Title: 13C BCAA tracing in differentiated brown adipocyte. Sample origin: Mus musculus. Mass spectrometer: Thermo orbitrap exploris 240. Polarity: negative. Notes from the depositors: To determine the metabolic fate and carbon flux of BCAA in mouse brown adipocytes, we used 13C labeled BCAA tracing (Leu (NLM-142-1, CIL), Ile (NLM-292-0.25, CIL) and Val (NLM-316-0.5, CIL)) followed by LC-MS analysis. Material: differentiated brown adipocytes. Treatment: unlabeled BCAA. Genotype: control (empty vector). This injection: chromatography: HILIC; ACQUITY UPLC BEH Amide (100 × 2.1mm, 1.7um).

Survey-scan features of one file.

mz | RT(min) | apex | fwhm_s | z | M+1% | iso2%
112.988 | 5.13 | 9.1e4 | 6 | - | - | -
252.065 | 5.13 | 8.6e4 | 5 | - | - | -
245.043 | 5.14 | 1.8e5 | 11 | - | - | -
398.167 | 5.15 | 9.1e5 | 5 | 1 | 15 | -
88.040 | 5.15 | 5.8e5 | 3 | - | - | -
121.030 | 5.15 | 2.2e5 | 27 | - | - | -
435.198 | 5.15 | 2.1e5 | 8 | 1 | 34 | -
278.059 | 5.15 | 1.8e5 | 8 | - | - | -
202.069 | 5.15 | 1.6e5 | 10 | - | - | -
202.090 | 5.15 | 1.6e5 | 5 | - | - | -
194.046 | 5.15 | 1.3e5 | 8 | - | - | -
152.996 | 5.15 | 1.2e5 | 4 | - | - | -
225.055 | 5.15 | 9.6e4 | 4 | - | - | -
202.072 | 5.17 | 8.9e5 | 6 | - | - | -
218.096 | 5.17 | 7.3e5 | 6 | - | - | -
318.029 | 5.17 | 5.3e5 | 6 | - | - | -
444.204 | 5.17 | 5.0e5 | 7 | - | - | -
160.061 | 5.17 | 4.9e5 | 3 | - | - | -
218.109 | 5.17 | 4.6e5 | 8 | - | - | -
446.203 | 5.17 | 3.9e5 | 6 | 1 | 21 | -
218.094 | 5.17 | 3.3e5 | 3 | - | - | -
475.170 | 5.17 | 2.8e5 | 6 | - | - | -
319.055 | 5.17 | 2.4e5 | 7 | - | - | -
700.289 | 5.17 | 2.3e5 | 5 | - | - | -
406.152 | 5.17 | 2.3e5 | 4 | - | - | -
385.073 | 5.17 | 2.0e5 | 8 | - | - | -
179.038 | 5.17 | 1.9e5 | 10 | - | - | -
282.097 | 5.17 | 1.8e5 | 7 | - | - | -
304.084 | 5.17 | 1.8e5 | 7 | - | - | -
541.199 | 5.17 | 1.7e5 | 6 | 1 | 26 | -
517.155 | 5.17 | 1.6e5 | 6 | - | - | -
535.182 | 5.17 | 1.4e5 | 6 | - | - | -
300.028 | 5.17 | 1.1e5 | 8 | - | - | -
292.036 | 5.17 | 1.0e5 | 8 | - | - | -
201.071 | 5.17 | 9.7e4 | 8 | - | - | -
372.106 | 5.17 | 9.6e4 | 6 | - | - | -
495.173 | 5.17 | 8.9e4 | 6 | - | - | -
678.308 | 5.17 | 8.4e4 | 5 | - | - | -
388.058 | 5.17 | 8.3e4 | 7 | - | - | -
560.148 | 5.17 | 8.1e4 | 4 | - | - | -
428.177 | 5.18 | 4.9e5 | 6 | 1 | 18 | -
75.009 | 5.18 | 4.3e5 | 14 | - | - | -
202.089 | 5.18 | 2.7e5 | 6 | - | - | -
119.035 | 5.20 | 5.3e5 | 16 | - | - | -
316.081 | 5.20 | 2.2e5 | 7 | - | - | -
382.109 | 5.20 | 2.1e5 | 8 | 1 | 19 | -
202.067 | 5.20 | 1.7e5 | 6 | - | - | -
281.107 | 5.20 | 1.3e5 | 8 | - | - | -
218.092 | 5.20 | 1.3e5 | 9 | - | - | -
538.157 | 5.20 | 1.1e5 | 6 | - | - | -
385.084 | 5.20 | 8.6e4 | 5 | - | - | -
155.002 | 5.21 | 7.6e5 | 13 | - | - | -
276.062 | 5.21 | 5.6e5 | 8 | 1 | 11 | -
283.103 | 5.21 | 3.5e5 | 8 | 1 | 20 | -
544.174 | 5.21 | 2.1e5 | 6 | - | - | -
281.109 | 5.21 | 1.9e5 | 7 | - | - | -
321.081 | 5.21 | 1.9e5 | 9 | - | - | -
480.166 | 5.21 | 1.2e5 | 7 | - | - | -
694.272 | 5.21 | 9.9e4 | 5 | - | - | -
306.131 | 5.21 | 9.6e4 | 8 | - | - | -
298.030 | 5.21 | 9.6e4 | 7 | - | - | -
109.305 | 5.21 | 9.4e4 | 6 | - | - | -
458.096 | 5.21 | 9.2e4 | 8 | - | - | -
358.065 | 5.21 | 7.8e4 | 8 | - | - | -
322.077 | 5.23 | 8.3e5 | 8 | 1 | 9 | -
332.097 | 5.23 | 8.1e5 | 7 | 1 | 19 | -
203.074 | 5.23 | 5.6e5 | 8 | - | - | -
203.086 | 5.23 | 3.9e5 | 7 | - | - | -
219.101 | 5.23 | 3.9e5 | 8 | - | - | -
203.087 | 5.23 | 3.3e5 | 7 | - | - | -
146.082 | 5.23 | 2.6e5 | 7 | - | - | -
363.140 | 5.23 | 2.6e5 | 7 | - | - | -
376.092 | 5.23 | 2.4e5 | 8 | - | - | -
372.177 | 5.23 | 1.8e5 | 8 | - | - | -
244.100 | 5.23 | 1.8e5 | 8 | - | - | -
281.089 | 5.23 | 1.5e5 | 8 | - | - | -
152.065 | 5.23 | 1.5e5 | 9 | - | - | -
382.092 | 5.23 | 1.0e5 | 4 | - | - | -
201.007 | 5.23 | 8.7e4 | 8 | - | - | -
190.949 | 5.23 | 8.6e4 | 43 | - | - | -
392.068 | 5.23 | 8.3e4 | 8 | - | - | -
319.115 | 5.23 | 8.1e4 | 7 | - | - | -
160.061 | 5.24 | 7.8e5 | 4 | 1 | 8 | -
379.172 | 5.24 | 3.4e5 | 7 | 1 | 21 | -
364.124 | 5.24 | 1.2e5 | 9 | - | - | -
223.798 | 5.24 | 1.2e5 | 3 | - | - | -
305.097 | 5.24 | 1.1e5 | 4 | - | - | -
149.945 | 5.24 | 9.9e4 | 21 | - | - | -
214.833 | 5.24 | 9.4e4 | 9 | - | - | -
369.133 | 5.24 | 9.1e4 | 4 | - | - | -
131.084 | 5.24 | 9.0e4 | 3 | - | - | -
225.796 | 5.24 | 8.9e4 | 3 | - | - | -
222.135 | 5.26 | 8.2e5 | 3 | 1 | 10 | -
212.091 | 5.26 | 4.0e5 | 5 | - | - | -
288.077 | 5.26 | 2.4e5 | 5 | - | - | -
416.022 | 5.26 | 1.3e5 | 109 | - | - | -
370.079 | 5.26 | 1.3e5 | 5 | - | - | -
228.064 | 5.26 | 8.8e4 | 3 | - | - | -
318.104 | 5.26 | 8.0e4 | 4 | - | - | -
256.060 | 5.28 | 3.0e5 | 4 | - | - | -
119.947 | 5.28 | 2.4e5 | 5 | - | - | -
192.959 | 5.28 | 1.5e5 | 9 | - | - | -
258.056 | 5.28 | 1.3e5 | 7 | - | - | -
170.024 | 5.28 | 1.3e5 | 5 | - | - | -
242.078 | 5.28 | 1.3e5 | 11 | - | - | -
92.928 | 5.28 | 9.6e4 | 3 | - | - | -
121.944 | 5.28 | 8.3e4 | 5 | - | - | -
170.833 | 5.28 | 7.8e4 | 2 | - | - | -
283.078 | 5.30 | 7.2e5 | 6 | 1 | 8 | -
99.006 | 5.30 | 8.5e4 | 23 | - | - | -
182.032 | 5.31 | 7.9e5 | 2 | - | - | -
197.043 | 5.31 | 5.5e5 | 11 | - | - | -
201.026 | 5.31 | 2.8e5 | 36 | - | - | -
219.978 | 5.31 | 1.4e5 | 19 | - | - | -
124.984 | 5.33 | 3.2e5 | 3 | - | - | -
306.077 | 5.33 | 2.2e5 | 3 | - | - | -
279.058 | 5.33 | 2.2e5 | 3 | - | - | -
357.048 | 5.33 | 2.0e5 | 5 | - | - | -
238.083 | 5.33 | 1.6e5 | 7 | - | - | -
184.032 | 5.33 | 1.6e5 | 3 | - | - | -
172.958 | 5.33 | 1.5e5 | 20 | - | - | -
330.030 | 5.33 | 1.2e5 | 7 | - | - | -
307.112 | 5.34 | 8.6e5 | 3 | 1 | 15 | -
351.102 | 5.34 | 5.5e5 | 3 | 1 | 17 | -
354.074 | 5.34 | 2.6e5 | 5 | - | - | -
373.084 | 5.34 | 1.2e5 | 3 | - | - | -
185.013 | 5.34 | 1.1e5 | 5 | - | - | -
259.094 | 5.34 | 1.1e5 | 8 | - | - | -
436.078 | 5.34 | 8.8e4 | 5 | - | - | -
171.027 | 5.35 | 7.9e4 | 9 | - | - | -
388.036 | 5.37 | 1.3e5 | 5 | - | - | -
285.094 | 5.37 | 1.0e5 | 5 | - | - | -
335.121 | 5.37 | 8.4e4 | 4 | - | - | -
215.033 | 5.38 | 7.9e5 | 3 | 1 | 6 | 30
308.048 | 5.38 | 3.9e5 | 3 | - | - | -
230.047 | 5.38 | 3.8e5 | 5 | 1 | 9 | -
245.043 | 5.38 | 3.3e5 | 3 | - | - | -
233.021 | 5.38 | 2.9e5 | 5 | - | - | -
308.056 | 5.38 | 2.7e5 | 7 | 1 | 9 | -
306.033 | 5.38 | 2.6e5 | 5 | - | - | -
96.970 | 5.38 | 2.0e5 | 3 | - | - | -
208.935 | 5.38 | 1.9e5 | 3 | - | - | -
134.895 | 5.38 | 1.7e5 | 3 | - | - | -
344.032 | 5.38 | 1.6e5 | 3 | - | - | -
206.002 | 5.38 | 1.3e5 | 3 | - | - | -
310.045 | 5.38 | 1.2e5 | 3 | - | - | -
247.040 | 5.38 | 8.8e4 | 3 | - | - | -
269.080 | 5.38 | 8.4e4 | 3 | - | - | -
254.080 | 5.38 | 7.7e4 | 4 | - | - | -
272.063 | 5.39 | 3.3e5 | 14 | - | - | -
227.067 | 5.39 | 2.1e5 | 6 | - | - | -
296.099 | 5.39 | 1.8e5 | 5 | - | - | -
328.107 | 5.39 | 1.3e5 | 4 | - | - | -
335.067 | 5.41 | 6.6e5 | 8 | 1 | 11 | -
146.046 | 5.41 | 2.7e5 | 5 | - | - | -
371.051 | 5.41 | 1.1e5 | 7 | - | - | -
139.026 | 5.41 | 1.0e5 | 10 | - | - | -
355.073 | 5.42 | 9.4e5 | 4 | 1 | 16 | 4
667.191 | 5.42 | 6.9e5 | 3 | 1 | 35 | -
418.069 | 5.42 | 2.9e5 | 4 | 1 | 16 | -
369.068 | 5.42 | 2.4e5 | 3 | - | - | -
689.173 | 5.42 | 2.1e5 | 3 | - | - | -
324.051 | 5.42 | 1.5e5 | 5 | - | - | -
179.038 | 5.42 | 1.4e5 | 10 | - | - | -
116.035 | 5.42 | 1.2e5 | 7 | - | - | -
453.050 | 5.42 | 1.0e5 | 4 | - | - | -
321.051 | 5.42 | 9.3e4 | 6 | - | - | -
513.063 | 5.42 | 9.0e4 | 5 | - | - | -
391.050 | 5.42 | 8.3e4 | 4 | - | - | -
176.056 | 5.42 | 8.0e4 | 6 | - | - | -
431.059 | 5.44 | 2.3e5 | 4 | 1 | 21 | -
202.073 | 5.44 | 2.3e5 | 3 | - | - | -
130.051 | 5.44 | 2.3e5 | 6 | - | - | -
437.076 | 5.44 | 1.7e5 | 5 | 1 | 29 | -
371.047 | 5.44 | 1.1e5 | 4 | - | - | -
155.002 | 5.45 | 6.4e5 | 12 | - | - | -
102.020 | 5.46 | 2.6e5 | 7 | - | - | -
299.006 | 5.48 | 2.5e5 | 10 | 1 | 9 | -
137.036 | 5.48 | 1.3e5 | 4 | - | - | -
143.991 | 5.48 | 1.0e5 | 7 | - | - | -
381.009 | 5.48 | 9.7e4 | 7 | - | - | -
119.947 | 5.48 | 8.0e4 | 5 | - | - | -
174.992 | 5.49 | 1.6e5 | 19 | - | - | -
235.954 | 5.49 | 1.6e5 | 14 | - | - | -
88.004 | 5.51 | 1.9e5 | 19 | - | - | -
278.001 | 5.51 | 8.5e4 | 15 | - | - | -
373.084 | 5.52 | 8.6e5 | 3 | 1 | 16 | -
414.097 | 5.52 | 8.4e5 | 3 | - | - | -
229.135 | 5.52 | 7.4e5 | 3 | 1 | 15 | -
436.080 | 5.52 | 2.7e5 | 3 | - | - | -
449.070 | 5.52 | 2.6e5 | 3 | - | - | -
455.087 | 5.52 | 2.2e5 | 3 | 1 | 16 | -
389.058 | 5.52 | 2.1e5 | 3 | - | - | -
324.051 | 5.52 | 1.7e5 | 3 | - | - | -
273.125 | 5.52 | 1.3e5 | 2 | - | - | -
531.073 | 5.52 | 1.1e5 | 3 | - | - | -
321.051 | 5.52 | 9.9e4 | 3 | - | - | -
471.061 | 5.52 | 9.9e4 | 3 | - | - | -
194.906 | 5.52 | 9.9e4 | 9 | - | - | -
458.061 | 5.52 | 8.4e4 | 3 | - | - | -
